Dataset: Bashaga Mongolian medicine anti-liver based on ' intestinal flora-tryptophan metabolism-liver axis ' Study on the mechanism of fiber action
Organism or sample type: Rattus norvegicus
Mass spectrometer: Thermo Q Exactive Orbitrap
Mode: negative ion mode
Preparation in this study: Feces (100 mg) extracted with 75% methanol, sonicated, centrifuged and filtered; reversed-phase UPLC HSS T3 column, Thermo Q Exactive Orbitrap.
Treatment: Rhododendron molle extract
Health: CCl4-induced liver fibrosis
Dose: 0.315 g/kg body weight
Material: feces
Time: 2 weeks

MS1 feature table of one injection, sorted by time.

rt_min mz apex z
4.28 309.1706 1.7e5 -
4.28 451.2348 1.6e5 -
4.28 541.3739 1.0e5 -
4.31 137.0231 6.4e5 -
4.31 464.2185 5.5e5 -
4.31 467.2313 3.4e5 -
4.31 347.1512 3.3e5 -
4.31 401.2330 3.0e5 -
4.31 403.2159 2.2e5 -
4.31 519.2961 2.1e5 -
4.31 637.3235 1.9e5 -
4.31 481.2804 1.8e5 -
4.31 583.2182 1.1e5 -
4.31 112.9842 8.4e4 -
4.35 425.3021 4.1e5 -
4.35 361.2859 3.7e5 -
4.35 469.2629 3.4e5 -
4.35 473.3265 2.8e5 -
4.35 501.2844 2.6e5 1
4.35 429.1942 1.9e5 -
4.35 569.3692 1.6e5 -
4.35 469.2259 9.1e4 -
4.38 419.2434 4.6e5 1
4.38 507.2045 3.0e5 -
4.38 429.3330 2.8e5 -
4.38 243.1024 2.7e5 -
4.38 311.1862 1.9e5 -
4.38 499.3064 1.9e5 -
4.38 101.8198 1.2e5 -
4.38 515.2663 8.2e4 -
4.42 316.1164 5.5e5 2
4.42 517.0983 5.2e5 -
4.42 193.0895 3.0e5 -
4.42 553.3190 2.9e5 -
4.42 525.2126 2.8e5 -
4.42 548.2859 2.0e5 -
4.42 351.1812 1.7e5 -
4.42 468.2596 1.7e5 -
4.42 455.2658 1.6e5 -
4.42 222.8292 1.6e5 -
4.42 535.2731 1.3e5 -
4.42 181.1223 1.0e5 -
4.46 199.8041 5.9e5 -
4.46 533.3111 5.5e5 1
4.46 277.1078 3.4e5 -
4.46 243.8989 3.4e5 -
4.46 551.3584 2.6e5 -
4.46 413.1238 2.2e5 -
4.46 751.2308 1.8e5 -
4.46 462.2940 1.8e5 -
4.46 201.8012 1.4e5 -
4.46 451.2156 1.3e5 -
4.46 191.9453 7.8e4 -
4.49 505.3171 6.5e5 -
4.49 347.1860 4.4e5 -
4.49 355.2487 2.5e5 -
4.49 242.1756 2.2e5 -
4.49 473.2549 1.8e5 -
4.49 333.1372 1.4e5 -
4.49 259.1813 1.2e5 -
4.49 321.1372 9.4e4 -
4.49 586.3595 9.3e4 -
4.53 357.0613 6.3e5 -
4.53 473.2904 5.9e5 1
4.53 583.2941 5.2e5 -
4.53 401.9282 4.4e5 -
4.53 403.9252 3.9e5 -
4.53 465.2860 3.4e5 -
4.53 419.2798 2.6e5 -
4.53 525.2521 2.1e5 -
4.53 543.2983 1.7e5 -
4.53 355.1584 1.4e5 -
4.53 379.1430 1.4e5 -
4.53 371.1527 1.3e5 -
4.53 335.1862 1.3e5 -
4.56 461.2905 6.0e5 -
4.56 773.5189 6.0e5 -
4.56 491.3013 5.8e5 -
4.56 493.3171 5.6e5 1
4.56 519.3326 5.5e5 1
4.56 453.2589 5.4e5 -
4.56 470.2751 5.3e5 -
4.56 331.1219 4.8e5 -
4.56 359.2070 4.4e5 -
4.56 462.2027 4.3e5 -
4.56 407.2512 4.1e5 -
4.56 958.4722 4.0e5 1
4.56 529.2831 3.9e5 1
4.56 537.1759 3.7e5 -
4.56 445.1135 3.1e5 -
4.56 875.6224 3.1e5 -
4.56 395.2436 3.0e5 -
4.56 539.2678 3.0e5 -
4.56 503.2313 2.9e5 -
4.56 509.3478 2.9e5 -
4.56 531.2970 2.6e5 -
4.56 291.0903 2.5e5 -
4.56 537.2358 2.4e5 -
4.56 357.2280 2.3e5 -
4.56 465.2384 2.2e5 -
